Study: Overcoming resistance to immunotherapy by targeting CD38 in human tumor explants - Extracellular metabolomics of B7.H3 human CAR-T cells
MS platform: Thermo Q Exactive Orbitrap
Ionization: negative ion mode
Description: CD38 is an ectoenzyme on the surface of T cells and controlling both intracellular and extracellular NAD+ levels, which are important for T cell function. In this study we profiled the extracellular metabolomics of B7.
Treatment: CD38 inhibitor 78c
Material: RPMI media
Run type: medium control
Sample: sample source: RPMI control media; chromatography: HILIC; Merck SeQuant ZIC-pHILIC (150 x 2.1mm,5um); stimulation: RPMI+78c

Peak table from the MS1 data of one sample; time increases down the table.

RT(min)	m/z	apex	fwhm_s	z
3.45	198.954	5.1e5	162	-
3.45	161.009	4.7e5	10	-
3.45	217.035	4.5e5	15	-
3.45	168.030	3.7e5	20	-
3.45	71.014	3.1e5	45	-
3.45	298.913	2.8e5	36	-
3.47	124.991	6.2e5	13	-
3.51	232.064	5.0e5	26	-
3.53	268.094	5.3e5	27	-
3.53	369.043	4.0e5	23	1
3.53	139.076	3.2e5	14	-
3.53	218.996	2.9e5	13	-
3.53	287.088	2.6e5	17	-
3.55	193.061	7.2e5	27	1
3.55	348.120	3.6e5	28	-
3.55	147.030	2.9e5	24	-
3.59	172.957	2.1e6	15	-
3.59	154.947	8.2e5	6	-
3.59	232.924	8.1e5	5	-
3.61	87.045	1.6e6	22	-
3.61	203.019	6.0e5	16	-
3.61	284.041	4.9e5	20	1
3.63	255.088	1.6e6	22	1
3.63	227.067	9.7e5	23	-
3.63	200.056	3.2e5	30	-
3.65	313.056	2.6e5	27	-
3.67	151.051	1.8e6	64	-
3.67	299.040	3.6e5	21	-
3.67	126.019	3.5e5	30	-
3.67	212.002	2.9e5	13	-
3.67	125.072	2.6e5	19	-
3.69	111.056	7.1e5	14	-
3.69	243.050	5.9e5	19	-
3.69	225.051	4.1e5	27	-
3.69	221.030	4.0e5	29	-
3.69	165.055	3.6e5	19	-
3.71	145.014	1.8e6	32	1
3.71	138.056	1.1e6	21	-
3.73	178.047	2.2e6	27	-
3.73	147.066	3.9e5	20	-
3.73	398.089	2.8e5	12	-
3.74	194.045	1.6e6	13	1
3.74	211.072	1.5e6	17	1
3.74	166.051	1.2e6	14	1
3.74	345.126	6.0e5	12	1
3.74	350.017	3.1e5	14	-
3.74	190.048	2.9e5	14	-
3.76	177.022	1.3e6	21	-
3.76	124.004	8.3e5	12	-
3.76	126.056	6.9e5	22	-
3.76	358.104	4.3e5	32	-
3.76	122.061	4.2e5	14	-
3.78	149.046	4.2e5	17	-
3.78	178.548	3.8e5	27	-
3.78	359.043	3.3e5	10	-
3.80	204.033	2.3e6	19	1
3.80	73.029	8.4e5	12	-
3.80	248.997	7.6e5	16	1
3.80	115.003	7.4e5	24	-
3.80	210.088	5.4e5	30	-
3.80	203.002	4.5e5	15	-
3.80	128.017	3.1e5	21	-
3.80	306.078	2.6e5	8	-
3.82	76.970	1.6e6	81	-
3.82	232.118	3.1e5	30	-
3.84	357.101	2.4e6	32	-
3.84	99.008	2.3e6	13	1
3.84	125.035	5.9e5	21	-
3.84	247.045	5.2e5	25	-
3.84	194.049	5.0e5	22	-
3.84	204.051	2.8e5	25	-
3.90	228.051	9.3e5	35	1
3.90	218.066	7.2e5	15	-
3.90	180.030	6.3e5	25	-
3.90	174.077	3.4e5	23	-
3.90	474.136	3.3e5	15	-
3.90	153.030	3.0e5	24	-
3.92	182.045	7.3e5	28	-
3.92	164.035	4.3e5	23	-
3.92	198.991	3.3e5	14	-
3.94	185.009	8.2e5	18	-
3.94	224.020	6.3e5	14	-
3.94	429.027	3.4e5	31	-
3.99	589.160	1.4e6	22	1
3.99	355.074	5.1e5	28	-
3.99	136.040	4.5e5	35	-
3.99	196.025	3.5e5	31	-
4.01	513.136	6.3e5	24	1
4.01	124.040	4.7e5	274	-
4.01	248.056	3.9e5	18	-
4.01	188.092	3.7e5	32	-
4.01	96.969	3.1e5	155	-
4.03	333.091	1.9e6	35	1
4.03	169.061	1.9e6	25	1
4.03	115.040	1.7e6	10	1
4.03	247.033	1.0e6	29	1
4.03	157.077	9.3e5	31	-
4.03	383.091	3.9e5	37	-
4.03	225.088	3.8e5	40	-
4.03	123.051	3.4e5	20	-
